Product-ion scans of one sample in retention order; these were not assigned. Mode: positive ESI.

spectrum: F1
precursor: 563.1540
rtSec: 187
ions:
  403.164: 3
  402.159: 18
  401.158: 100
  366.120: 3
  365.118: 21
  352.109: 3
  351.103: 22
  219.060: 8
  205.080: 4
  204.076: 15
  185.042: 3
  175.037: 13

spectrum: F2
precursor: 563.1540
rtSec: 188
ions:
  403.152: 4
  402.159: 18
  401.158: 100
  366.127: 9
  365.118: 21
  352.112: 6
  351.103: 27
  219.063: 8
  204.076: 13
  175.039: 9
  159.044: 3

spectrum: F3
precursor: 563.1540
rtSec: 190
ions:
  515.182: 4
  403.164: 7
  402.163: 20
  401.154: 100
  367.134: 7
  366.127: 27
  365.122: 32
  352.116: 7
  351.100: 28
  337.130: 6
  309.095: 3
  219.063: 8
  205.086: 4
  204.070: 17
  203.055: 4
  189.051: 3
  185.039: 4
  175.037: 14
  167.032: 3
  159.041: 9

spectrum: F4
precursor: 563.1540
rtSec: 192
ions:
  515.182: 9
  402.163: 22
  401.154: 100
  367.130: 33
  366.127: 96
  365.122: 47
  352.086: 9
  351.100: 36
  337.119: 27
  233.080: 9
  219.060: 9
  213.067: 9
  206.054: 11
  204.079: 31
  203.052: 13
  202.041: 9
  201.033: 17
  185.042: 19
  175.034: 11
  160.049: 8
  159.041: 39
  107.042: 11

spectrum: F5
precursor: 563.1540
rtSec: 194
ions:
  516.153: 9
  461.254: 9
  402.155: 23
  401.154: 100
  367.126: 19
  366.127: 55
  365.118: 37
  352.109: 16
  351.100: 40
  337.126: 16
  220.070: 6
  219.073: 6
  206.057: 6
  204.076: 31
  203.055: 8
  201.039: 17
  190.978: 7
  185.045: 26
  175.020: 13
  161.021: 6
  159.041: 18
  113.020: 13

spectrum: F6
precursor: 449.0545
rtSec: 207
ions:
  413.084: 5
  367.083: 4
  359.076: 10
  353.061: 8
  341.059: 5
  339.090: 8
  330.068: 13
  329.065: 100
  314.068: 5
  313.071: 31
  311.058: 13
  301.065: 15
  300.065: 58
  299.056: 48
  287.054: 13
  286.050: 6
  273.075: 10
  272.065: 24
  271.061: 19
  243.067: 6
  187.956: 5
  153.018: 18

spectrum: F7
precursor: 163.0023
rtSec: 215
ions:
  115.052: 4
  91.051: 3
  90.039: 9
  89.036: 100
  84.956: 18
  83.926: 15
  77.036: 25
  67.930: 7
  64.022: 4
  63.021: 86
  62.010: 39
  61.004: 13

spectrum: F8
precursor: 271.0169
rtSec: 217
ions:
  243.067: 5
  229.056: 3
  197.062: 6
  169.066: 5
  163.037: 6
  155.049: 4
  154.022: 6
  153.018: 100
  145.026: 21
  141.070: 8
  131.048: 4
  121.027: 17
  119.047: 34
  115.052: 10
  111.000: 4
  97.026: 4
  93.029: 6
  92.055: 3
  91.051: 48
  68.993: 23
  67.014: 11
  65.035: 9

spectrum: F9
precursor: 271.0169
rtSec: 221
ions:
  243.067: 5
  197.062: 5
  169.066: 5
  168.056: 3
  163.037: 6
  155.049: 4
  154.022: 8
  153.018: 100
  145.026: 18
  141.067: 6
  121.029: 18
  120.050: 3
  119.050: 35
  117.034: 4
  115.054: 7
  97.028: 4
  93.031: 5
  92.055: 6
  91.051: 51
  68.993: 23
  67.014: 12
  65.035: 10

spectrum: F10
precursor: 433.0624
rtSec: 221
ions:
  313.071: 10
  301.072: 10
  286.050: 10
  284.074: 7
  283.061: 4
  272.065: 15
  271.061: 100
  258.050: 3
  255.075: 3
  153.018: 9

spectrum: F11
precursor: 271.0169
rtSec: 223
ions:
  243.067: 4
  169.066: 4
  163.042: 4
  155.047: 5
  154.019: 6
  153.018: 100
  152.060: 3
  146.033: 3
  145.029: 20
  141.067: 6
  131.048: 5
  121.029: 15
  119.047: 32
  115.054: 8
  93.033: 5
  91.053: 48
  89.036: 3
  68.993: 17
  67.014: 5
  65.035: 7

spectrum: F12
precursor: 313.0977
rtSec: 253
ions:
  242.150: 42
  187.950: 45
  185.131: 44
  170.108: 53
  169.087: 55
  159.075: 64
  157.895: 49
  156.090: 43
  155.087: 42
  143.084: 72
  142.080: 55
  141.067: 62
  139.021: 98
  131.088: 61
  129.072: 71
  128.061: 100
  115.054: 55
  105.068: 71
  91.049: 62
  90.044: 41
  84.956: 74
  77.036: 52

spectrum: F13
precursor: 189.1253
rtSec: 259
ions:
  131.083: 12
  130.078: 6
  129.070: 7
  128.061: 6
  119.083: 15
  117.069: 17
  116.060: 8
  115.052: 21
  108.902: 88
  106.902: 100
  106.071: 6
  105.068: 36
  103.052: 17
  95.081: 6
  93.057: 35
  92.047: 13
  91.053: 75
  79.051: 25
  77.036: 40
  68.978: 7
  67.038: 6
  65.035: 16

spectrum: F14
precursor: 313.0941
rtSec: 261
ions:
  273.238: 48
  216.952: 67
  213.133: 100
  202.158: 46
  198.924: 71
  188.863: 82
  187.959: 74
  158.106: 43
  157.104: 46
  145.095: 68
  144.074: 46
  143.086: 46
  141.065: 43
  131.083: 42
  129.065: 48
  128.063: 47
  117.067: 41
  112.892: 62
  105.068: 68
  91.053: 52
  84.956: 78
  65.036: 46

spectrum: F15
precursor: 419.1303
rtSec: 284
ions:
  390.203: 8
  365.889: 8
  331.903: 12
  320.156: 14
  288.057: 24
  287.293: 11
  287.057: 100
  270.788: 12
  255.137: 24
  253.828: 9
  242.073: 10
  241.005: 10
  215.121: 8
  161.065: 10
  153.023: 13
  135.043: 12
  119.083: 17
  106.068: 40
  105.028: 31
  91.043: 14
  84.960: 18
  77.036: 10

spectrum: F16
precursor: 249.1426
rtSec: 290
ions:
  133.099: 7
  131.086: 7
  129.067: 6
  128.061: 12
  119.083: 19
  117.069: 13
  115.052: 8
  107.084: 10
  105.068: 49
  103.054: 10
  97.062: 10
  95.085: 8
  93.069: 17
  92.055: 6
  91.053: 100
  82.038: 8
  81.068: 12
  79.051: 35
  77.036: 53
  69.068: 5
  67.051: 19
  65.035: 21

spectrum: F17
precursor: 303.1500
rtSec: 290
ions:
  192.979: 43
  163.037: 65
  162.019: 81
  161.060: 48
  156.098: 47
  155.085: 59
  153.013: 52
  145.103: 49
  142.080: 74
  140.958: 51
  133.066: 50
  131.083: 63
  129.065: 49
  128.870: 66
  128.061: 53
  122.100: 71
  119.079: 57
  105.068: 61
  91.051: 100
  84.956: 79
  79.053: 57
  77.036: 53

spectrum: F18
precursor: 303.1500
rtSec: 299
ions:
  201.118: 96
  191.079: 43
  190.884: 41
  174.866: 60
  173.029: 38
  159.111: 37
  157.063: 33
  153.025: 94
  151.108: 31
  145.098: 47
  141.024: 36
  133.914: 70
  133.068: 32
  132.083: 100
  128.868: 51
  123.043: 44
  121.029: 30
  115.879: 37
  109.011: 72
  100.920: 31
  95.081: 48
  84.956: 53

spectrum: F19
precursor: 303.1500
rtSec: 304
ions:
  239.055: 31
  223.856: 35
  201.141: 100
  185.075: 46
  172.856: 35
  169.103: 37
  163.060: 32
  159.108: 34
  155.085: 44
  154.896: 31
  153.015: 41
  145.868: 32
  135.051: 34
  132.997: 36
  131.912: 27
  128.868: 39
  123.043: 40
  109.015: 39
  91.051: 61
  84.960: 34
  72.935: 38
  68.976: 34

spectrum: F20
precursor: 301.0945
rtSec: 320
ions:
  273.079: 30
  238.085: 36
  200.932: 63
  198.939: 38
  173.037: 35
  160.928: 52
  151.025: 30
  147.046: 56
  144.866: 93
  139.002: 52
  137.005: 30
  133.108: 50
  128.872: 84
  127.859: 56
  115.057: 28
  111.866: 29
  100.940: 75
  95.083: 53
  91.051: 100
  84.956: 35
  72.933: 27
  67.051: 44

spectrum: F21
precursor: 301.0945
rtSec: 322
ions:
  243.058: 42
  229.053: 34
  200.932: 67
  198.913: 58
  191.085: 53
  189.066: 49
  182.911: 38
  182.062: 63
  180.921: 51
  173.029: 37
  151.060: 52
  146.878: 34
  143.856: 33
  134.967: 100
  133.035: 32
  131.081: 45
  128.868: 90
  125.889: 37
  105.030: 31
  91.053: 39
  84.962: 41
  77.034: 47

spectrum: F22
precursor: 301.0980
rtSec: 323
ions:
  272.079: 26
  258.057: 33
  229.046: 25
  200.929: 100
  198.927: 25
  197.056: 39
  195.116: 31
  172.994: 26
  171.854: 26
  147.044: 49
  145.090: 92
  143.082: 37
  139.043: 55
  135.041: 29
  129.880: 35
  128.872: 52
  111.890: 27
  109.017: 29
  103.052: 37
  91.051: 68
  72.933: 35
  58.059: 31

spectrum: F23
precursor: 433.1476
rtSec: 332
ions:
  405.201: 30
  375.199: 14
  313.071: 17
  297.180: 13
  286.046: 15
  284.070: 21
  271.064: 22
  256.128: 24
  255.140: 100
  241.857: 24
  237.045: 17
  228.808: 17
  227.134: 18
  201.051: 13
  174.955: 15
  161.052: 21
  159.118: 14
  157.091: 16
  143.089: 12
  119.083: 16
  105.068: 20
  91.055: 33

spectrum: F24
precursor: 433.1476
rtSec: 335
ions:
  405.192: 31
  313.075: 25
  303.042: 16
  284.067: 13
  271.067: 39
  270.065: 25
  256.318: 14
  256.141: 21
  255.137: 100
  220.061: 18
  201.051: 16
  196.869: 16
  167.045: 21
  164.031: 29
  161.063: 24
  159.113: 14
  157.104: 13
  156.886: 22
  139.940: 21
  131.088: 14
  91.059: 19
  67.048: 44

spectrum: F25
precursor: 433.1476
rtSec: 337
ions:
  405.205: 51
  334.842: 22
  314.209: 25
  313.064: 17
  303.049: 22
  284.070: 27
  283.057: 18
  273.972: 18
  272.069: 19
  271.054: 48
  256.125: 61
  255.140: 100
  221.106: 21
  202.888: 20
  174.012: 21
  156.095: 51
  145.066: 16
  136.964: 22
  133.066: 24
  105.070: 17
  93.067: 18
  91.053: 28

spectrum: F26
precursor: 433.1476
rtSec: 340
ions:
  406.210: 51
  313.082: 35
  309.091: 34
  297.074: 33
  290.824: 41
  290.126: 33
  284.067: 49
  283.050: 30
  276.855: 36
  271.071: 70
  269.802: 32
  262.831: 39
  260.812: 44
  256.134: 42
  255.143: 100
  238.152: 41
  156.879: 67
  155.087: 32
  149.010: 52
  135.043: 44
  131.079: 36
  123.043: 34

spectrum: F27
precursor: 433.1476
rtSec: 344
ions:
  406.202: 46
  337.074: 28
  313.075: 58
  311.076: 38
  297.081: 38
  284.074: 82
  283.061: 31
  271.064: 100
  265.145: 42
  257.311: 59
  256.121: 54
  255.130: 43
  239.138: 86
  220.966: 42
  219.203: 35
  217.169: 58
  197.151: 34
  189.054: 27
  163.037: 31
  159.038: 55
  153.018: 37
  95.081: 65

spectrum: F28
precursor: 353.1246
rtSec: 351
ions:
  195.088: 18
  176.004: 13
  165.875: 32
  165.096: 14
  164.873: 58
  163.037: 68
  161.024: 24
  151.043: 22
  145.029: 56
  136.046: 17
  135.043: 100
  134.030: 13
  133.030: 13
  123.043: 30
  118.034: 15
  117.031: 100
  107.040: 12
  93.061: 18
  89.036: 78
  85.015: 20
  83.047: 37
  77.019: 20

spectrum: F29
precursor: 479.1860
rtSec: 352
ions:
  448.214: 5
  447.223: 15
  302.174: 18
  301.175: 100
  257.147: 6
  238.060: 5
  219.172: 6
  218.997: 11
  203.142: 7
  201.054: 13
  187.149: 16
  173.093: 7
  161.047: 6
  159.116: 10
  145.103: 18
  133.101: 13
  131.083: 19
  119.083: 9
  109.103: 7
  105.068: 18
  95.081: 5
  91.051: 6

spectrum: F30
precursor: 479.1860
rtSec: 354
ions:
  448.218: 11
  447.214: 21
  302.177: 16
  301.179: 100
  269.154: 6
  257.151: 6
  221.161: 7
  218.994: 5
  201.054: 8
  189.133: 6
  188.147: 5
  187.146: 15
  159.116: 11
  157.096: 9
  149.095: 5
  145.103: 23
  133.103: 7
  131.083: 22
  119.085: 6
  117.067: 6
  105.068: 17
  91.053: 7

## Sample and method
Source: Tasmannia piperita
Instrument: Xevo G2 XS Tof
Preparation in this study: Plant extract analysed by UPLC-QTOF (Xevo G2 XS) in data-dependent acquisition mode.
Study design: Metabolomics profiling of an extract of the plant Tasmannia piperita, studied as a natural fungicide. Runs include data-dependent acquisitions of different extract preparations and acquisitions at different collision energy ramps.
Material: plant extract
Data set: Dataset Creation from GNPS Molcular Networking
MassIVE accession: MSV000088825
